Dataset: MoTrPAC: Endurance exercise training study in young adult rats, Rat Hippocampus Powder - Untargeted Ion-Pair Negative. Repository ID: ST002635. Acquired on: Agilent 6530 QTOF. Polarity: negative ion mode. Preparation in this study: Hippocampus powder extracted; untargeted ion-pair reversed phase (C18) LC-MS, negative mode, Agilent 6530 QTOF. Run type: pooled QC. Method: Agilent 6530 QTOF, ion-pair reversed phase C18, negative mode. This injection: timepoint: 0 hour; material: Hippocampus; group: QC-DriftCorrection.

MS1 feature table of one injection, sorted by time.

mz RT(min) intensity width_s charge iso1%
628.319 16.33 1.2e3 7 - -
810.493 16.33 1.1e3 44 - -
845.543 16.33 7.3e2 11 - -
494.304 16.35 1.7e3 8 - -
269.249 16.35 1.2e3 5 - -
852.497 16.35 8.0e2 14 - -
825.599 16.35 7.8e2 33 - -
623.354 16.35 7.7e2 10 - -
951.556 16.35 7.2e2 11 - -
781.081 16.35 6.9e2 16 - -
824.462 16.35 6.8e2 9 - -
492.321 16.37 1.2e3 11 - -
629.448 16.37 1.1e3 8 - -
887.572 16.37 7.6e2 9 - -
1124.197 16.37 7.4e2 6 - -
858.512 16.37 7.2e2 7 - -
948.570 16.37 7.0e2 9 - -
840.569 16.37 6.8e2 8 - -
893.540 16.37 6.6e2 11 - -
569.357 16.38 1.6e3 11 - -
870.553 16.38 1.1e3 17 - -
912.549 16.38 7.4e2 18 - -
884.612 16.38 6.8e2 8 - -
883.515 16.38 6.7e2 24 - -
444.315 16.40 1.6e3 6 - -
401.899 16.40 1.6e3 41 - -
1049.011 16.40 1.0e3 5 2 168
604.364 16.40 9.7e2 8 - -
1102.484 16.40 9.3e2 7 - -
860.526 16.40 6.9e2 9 - -
571.855 16.42 1.5e3 17 - -
1038.019 16.42 1.5e3 33 - -
490.334 16.42 1.2e3 5 - -
870.566 16.42 1.0e3 13 - -
209.948 16.42 8.5e2 16 - -
651.080 16.42 7.6e2 13 - -
495.298 16.42 7.3e2 9 - -
911.531 16.42 7.1e2 10 - -
231.944 16.43 1.1e3 49 - -
467.285 16.43 9.0e2 6 - -
468.287 16.43 7.9e2 10 - -
474.245 16.43 6.6e2 8 - -
889.523 16.45 2.0e3 16 1 49
392.240 16.45 1.0e3 9 - -
882.514 16.45 9.6e2 21 - -
733.610 16.45 8.5e2 8 - -
1168.700 16.45 8.2e2 17 - -
767.557 16.45 7.7e2 12 - -
308.267 16.45 6.8e2 7 - -
307.264 16.47 1.7e3 9 - -
913.582 16.47 1.3e3 6 1 68
389.267 16.47 1.2e3 7 - -
859.509 16.47 9.3e2 22 - -
823.612 16.48 1.8e3 45 - -
494.332 16.48 1.1e3 8 - -
599.369 16.48 1.1e3 13 1 56
269.249 16.48 1.0e3 9 - -
868.063 16.48 1.0e3 42 - -
854.521 16.48 8.7e2 40 - -
1071.193 16.48 7.2e2 17 - -
1077.142 16.48 6.8e2 8 - -
861.504 16.50 1.8e3 5 1 84
936.532 16.50 1.0e3 13 - -
812.504 16.50 9.3e2 38 - -
963.543 16.50 9.2e2 12 - -
878.510 16.50 9.0e2 10 - -
596.393 16.50 8.7e2 9 - -
1094.516 16.52 1.4e3 10 1 48
1083.024 16.53 2.8e3 9 2 109
1115.501 16.53 2.3e3 9 2 129
1094.017 16.53 1.6e3 8 2 89
794.545 16.53 1.6e3 8 - -
316.921 16.53 1.0e3 36 - -
351.252 16.53 9.6e2 11 - -
1136.499 16.53 9.2e2 13 2 74
1115.021 16.53 7.2e2 8 - -
481.124 16.53 6.9e2 23 - -
929.113 16.53 6.7e2 36 - -
1157.990 16.55 1.6e3 7 2 97
880.521 16.55 1.4e3 45 - -
937.576 16.55 1.1e3 9 1 65
570.332 16.55 8.2e2 19 - -
572.312 16.55 7.8e2 15 - -
495.140 16.55 7.6e2 13 - -
1040.212 16.57 9.6e2 4 - -
1040.033 16.57 9.3e2 7 - -
496.313 16.57 6.8e2 5 - -
748.485 16.58 9.9e2 11 - -
782.548 16.58 9.2e2 19 - -
750.539 16.58 8.3e2 8 - -
913.516 16.58 7.7e2 35 1 65
906.011 16.58 6.6e2 25 - -
767.519 16.60 2.1e3 8 - -
887.569 16.60 1.1e3 10 - -
716.460 16.60 1.0e3 7 - -
527.311 16.60 8.1e2 7 - -
711.615 16.60 7.6e2 5 - -
794.585 16.62 1.6e3 11 - -
491.325 16.62 1.0e3 36 - -
991.521 16.62 1.0e3 11 - -
492.318 16.62 9.4e2 10 - -
909.538 16.62 8.4e2 36 - -
852.500 16.63 1.1e3 9 - -
1048.472 16.63 1.1e3 53 - -
568.397 16.63 8.5e2 6 - -
905.557 16.63 8.5e2 26 - -
1161.473 16.63 8.2e2 39 - -
1133.442 16.63 7.4e2 12 - -
935.521 16.65 2.4e3 30 - -
571.372 16.65 9.3e2 12 - -
297.152 16.65 9.0e2 33 - -
1018.496 16.65 9.0e2 10 - -
963.541 16.65 8.9e2 23 - -
834.497 16.65 8.0e2 11 - -
903.575 16.65 7.8e2 6 - -
741.809 16.67 3.5e3 59 - -
1020.494 16.67 2.0e3 31 - -
1105.471 16.67 1.3e3 45 1 55
1016.513 16.67 9.2e2 20 - -
893.543 16.67 7.4e2 24 - -
820.601 16.68 1.1e3 18 - -
929.545 16.68 1.0e3 11 - -
832.532 16.68 9.3e2 15 1 61
805.568 16.68 9.2e2 14 - -
830.518 16.68 8.4e2 22 - -
964.492 16.68 6.7e2 10 - -
822.571 16.70 3.6e3 15 - -
907.535 16.70 3.2e3 15 1 44
873.558 16.70 7.9e2 9 - -
339.201 16.70 6.7e2 11 - -
794.547 16.72 3.3e3 9 - -
835.516 16.72 1.9e3 8 1 50
733.549 16.72 1.1e3 23 - -
1077.494 16.72 1.0e3 12 - -
932.579 16.72 1.0e3 13 - -
992.519 16.72 7.9e2 24 - -
1050.482 16.72 7.2e2 17 - -
734.617 16.72 7.0e2 6 - -
595.994 16.72 6.6e2 15 - -
888.570 16.73 1.3e3 26 - -
1046.507 16.73 1.0e3 46 - -
963.490 16.73 9.1e2 25 - -
892.537 16.73 8.7e2 12 - -
1021.494 16.73 8.6e2 26 - -
1103.467 16.73 8.4e2 10 - -
923.864 16.73 8.3e2 23 - -
844.569 16.75 1.5e3 14 - -
899.521 16.75 8.5e2 5 - -
803.611 16.75 7.4e2 18 - -
552.368 16.77 1.0e3 8 - -
711.622 16.77 8.8e2 19 1 64
858.509 16.77 8.5e2 19 - -
933.529 16.78 2.1e3 17 - -
417.323 16.78 2.0e3 8 - -
828.506 16.78 9.8e2 51 - -
775.583 16.78 9.7e2 15 - -
554.353 16.78 9.1e2 6 - -
882.514 16.78 8.8e2 10 - -
614.356 16.80 3.4e3 9 1 39
812.508 16.80 1.0e3 27 - -
704.573 16.80 8.9e2 10 - -
651.406 16.80 7.3e2 13 1 62
551.360 16.82 2.8e3 8 1 30
848.526 16.82 2.5e3 34 - -
891.538 16.82 1.5e3 17 - -
852.503 16.82 1.5e3 8 - -
768.528 16.82 1.4e3 25 - -
878.661 16.82 1.0e3 15 - -
957.545 16.82 7.8e2 26 - -
415.328 16.82 6.7e2 7 - -
836.634 16.82 6.7e2 8 - -
458.332 16.83 1.2e3 8 - -
494.330 16.83 1.2e3 12 - -
1076.496 16.83 9.1e2 27 - -
1094.017 16.83 8.6e2 11 - -
803.637 16.83 8.1e2 9 - -
794.542 16.85 3.4e3 34 - -
729.595 16.85 2.1e3 18 - -
817.577 16.85 1.7e3 20 - -
930.568 16.85 1.5e3 5 - -
873.568 16.85 1.4e3 14 - -
484.275 16.85 8.5e2 11 - -
545.284 16.85 8.2e2 16 - -
1073.010 16.85 7.8e2 6 - -
824.480 16.85 7.3e2 13 - -
898.606 16.85 7.0e2 13 - -
1022.452 16.85 6.9e2 26 - -
908.549 16.85 6.8e2 12 - -
124.985 16.87 2.1e3 24 - -
1083.528 16.87 1.9e3 10 - -
889.567 16.87 9.3e2 18 - -
959.625 16.87 8.3e2 7 - -
1049.475 16.87 7.0e2 17 - -
396.148 16.87 7.0e2 11 - -
819.590 16.88 3.1e3 39 - -
767.531 16.88 2.1e3 28 - -
928.554 16.88 1.4e3 4 - -
737.528 16.88 8.5e2 45 - -
915.531 16.90 1.4e3 37 - -
1094.525 16.90 1.2e3 8 - -
